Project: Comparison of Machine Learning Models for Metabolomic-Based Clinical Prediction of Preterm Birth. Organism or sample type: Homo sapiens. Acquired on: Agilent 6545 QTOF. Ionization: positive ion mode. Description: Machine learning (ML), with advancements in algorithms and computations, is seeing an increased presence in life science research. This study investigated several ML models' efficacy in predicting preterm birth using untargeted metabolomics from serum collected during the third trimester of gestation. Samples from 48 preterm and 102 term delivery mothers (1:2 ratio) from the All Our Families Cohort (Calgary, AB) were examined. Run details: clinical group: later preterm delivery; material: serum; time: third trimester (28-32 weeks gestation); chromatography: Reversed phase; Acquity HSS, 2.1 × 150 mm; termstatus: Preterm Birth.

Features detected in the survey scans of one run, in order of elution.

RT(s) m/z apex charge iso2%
78 89.070 6.3e2 - -
78 174.992 5.8e2 - -
79 244.994 2.3e3 - -
79 337.041 1.8e3 - -
79 221.033 2.1e3 - -
79 209.089 6.8e2 - -
79 159.063 1.5e3 - -
79 143.032 7.8e2 - -
79 357.007 5.3e2 - -
80 135.003 3.4e3 - -
81 269.185 1.3e3 - -
81 261.094 9.8e2 - -
82 115.076 5.8e2 - -
83 154.085 9.8e2 - -
83 154.047 3.5e3 - -
83 217.104 2.4e3 - -
83 200.090 7.4e2 - -
83 262.096 7.2e2 - -
84 215.069 1.1e3 - -
84 176.065 1.4e3 - -
85 140.041 1.5e3 - -
85 174.019 9.6e2 - -
85 259.025 8.9e2 - -
85 291.167 5.7e2 - -
85 136.048 6.2e2 - -
86 238.013 8.5e2 - -
86 104.040 5.9e2 - -
86 156.036 5.9e2 - -
86 286.044 4.9e2 - -
87 137.019 7.2e2 - -
87 94.504 1.9e3 - -
88 158.964 3.6e3 - -
88 188.000 9.7e2 - -
88 269.054 3.0e3 - -
88 199.058 1.8e3 - -
88 146.118 6.0e2 - -
89 170.043 1.2e3 - -
89 77.513 5.8e2 - -
89 75.010 1.6e3 - -
89 114.025 6.2e2 - -
89 133.034 2.6e3 - -
89 209.060 1.2e3 - -
89 154.123 1.2e3 - -
89 201.074 8.2e2 - -
89 191.972 6.8e2 - -
89 90.091 6.5e2 - -
90 240.084 3.5e3 1 -
90 211.069 2.0e3 - -
90 269.088 1.6e3 - -
90 117.055 9.0e2 - -
90 85.498 7.3e2 - -
90 112.530 1.6e3 - -
90 224.128 7.8e2 - -
90 223.049 5.5e2 - -
90 226.068 5.5e2 - -
90 107.951 4.8e2 - -
90 87.020 5.4e2 - -
91 249.028 1.1e3 - -
91 162.998 7.3e2 - -
91 228.084 6.7e2 - -
91 213.123 2.3e3 - -
91 186.149 1.2e3 - -
91 327.191 7.5e2 - -
92 215.053 2.5e3 - -
92 176.029 9.3e2 - -
92 250.104 5.1e2 - -
92 327.096 1.5e3 - -
93 191.023 9.9e2 - -
93 316.136 2.6e3 - -
93 307.043 8.9e2 - -
94 366.143 8.7e2 - -
94 354.143 5.4e2 - -
94 339.096 4.8e2 - -
94 229.067 1.2e3 - -
94 285.178 9.5e2 - -
94 312.119 5.7e2 - -
94 365.140 5.3e2 - -
94 154.084 2.0e3 - -
94 393.190 8.3e2 - -
95 280.092 2.6e3 - -
95 262.096 1.7e3 - -
95 217.154 6.0e2 - -
95 232.026 5.9e2 - -
95 128.071 2.3e3 - -
96 109.076 1.0e3 - -
96 163.048 8.0e2 - -
96 190.107 8.4e2 - -
97 108.042 3.6e3 - -
98 98.060 1.9e3 - -
98 138.052 1.6e3 - -
98 242.100 6.4e2 - -
99 182.079 3.1e3 - -
99 246.103 3.0e3 - -
100 186.056 9.9e2 - -
101 251.021 6.6e2 - -
101 247.105 9.3e2 - -
101 230.158 6.7e2 - -
101 198.989 5.3e2 - -
102 251.136 1.6e3 - -
102 204.123 1.1e3 - -
102 150.052 2.8e3 - -
103 152.069 1.5e3 - -
103 104.040 5.6e2 - -
103 88.075 7.5e2 - -
104 116.070 3.4e3 - -
104 246.206 8.6e2 - -
104 102.001 7.6e2 - -
104 225.123 6.4e2 - -
104 227.052 5.3e2 - -
104 146.118 7.8e2 - -
104 165.063 7.0e2 - -
105 237.035 9.3e2 - -
105 216.055 8.4e2 - -
105 200.128 5.2e2 - -
105 284.110 8.5e2 - -
106 175.059 1.5e3 - -
106 289.089 1.7e3 - -
106 162.036 1.1e3 - -
106 323.064 5.2e2 - -
106 198.149 2.4e3 - -
106 189.011 2.1e3 - -
106 72.937 8.2e2 - -
106 90.028 5.6e2 - -
107 155.068 2.5e3 - -
107 253.068 1.1e3 - -
107 219.054 6.5e2 - -
107 166.047 6.1e2 - -
107 107.541 5.7e2 - -
107 275.047 7.1e2 - -
107 214.076 5.9e2 - -
107 303.035 5.3e2 - -
107 124.991 9.2e2 - -
107 109.023 9.0e2 - -
107 112.991 8.4e2 - -
107 69.515 7.5e2 - -
108 133.052 1.6e3 - -
108 143.001 7.5e2 - -
108 361.077 6.3e2 - -
108 281.053 5.1e2 - -
108 104.026 5.5e2 - -
108 97.991 5.3e2 - -
108 269.030 5.1e2 - -
108 131.002 2.4e3 - -
108 178.010 5.4e2 - -
108 238.107 4.8e2 - -
109 235.048 3.7e3 - -
109 190.108 6.2e2 - -
109 216.130 7.1e2 - -
109 182.985 7.1e2 - -
110 169.058 1.8e3 - -
110 95.026 1.1e3 - -
110 87.020 6.4e2 - -
111 193.997 1.1e3 - -
111 179.079 9.1e2 - -
111 90.948 1.4e3 - -
111 203.139 1.1e3 - -
112 147.052 5.9e2 - -
112 151.096 1.2e3 - -
113 175.083 1.0e3 - -
113 113.030 5.5e2 - -
113 255.084 3.6e3 - -
113 261.094 1.3e3 - -
113 118.028 6.6e2 - -
113 247.114 6.1e2 - -
114 143.068 2.3e3 - -
114 314.120 1.1e3 - -
114 116.017 9.0e2 - -
114 275.110 2.8e3 - -
114 187.057 9.9e2 - -
114 217.099 6.4e2 - -
115 259.078 1.2e3 - -
115 220.058 5.3e2 - -
115 66.004 2.6e3 - -
115 293.147 2.5e3 - -
115 215.089 1.5e3 - -
116 157.047 6.5e2 - -
116 149.037 5.2e2 - -
116 124.544 7.3e2 - -
116 210.074 2.4e3 1 -
116 171.020 2.1e3 - -
116 90.091 1.5e3 - -
117 269.185 1.8e3 1 -
117 291.167 7.7e2 - -
117 180.101 4.8e2 - -
118 147.003 2.9e3 - -
118 139.034 2.4e3 - -
118 100.076 1.5e3 - -
118 186.082 2.9e3 - -
119 181.058 1.1e3 - -
119 277.059 8.1e2 - -
119 328.136 4.8e2 - -
119 289.089 2.7e3 - -
119 217.038 6.7e2 - -
119 184.094 5.2e2 - -
120 141.958 3.3e3 - -
120 113.523 1.9e3 - -
120 187.085 5.8e2 - -
120 214.144 5.2e2 - -
121 204.123 1.9e3 - -
121 273.094 1.3e3 - -
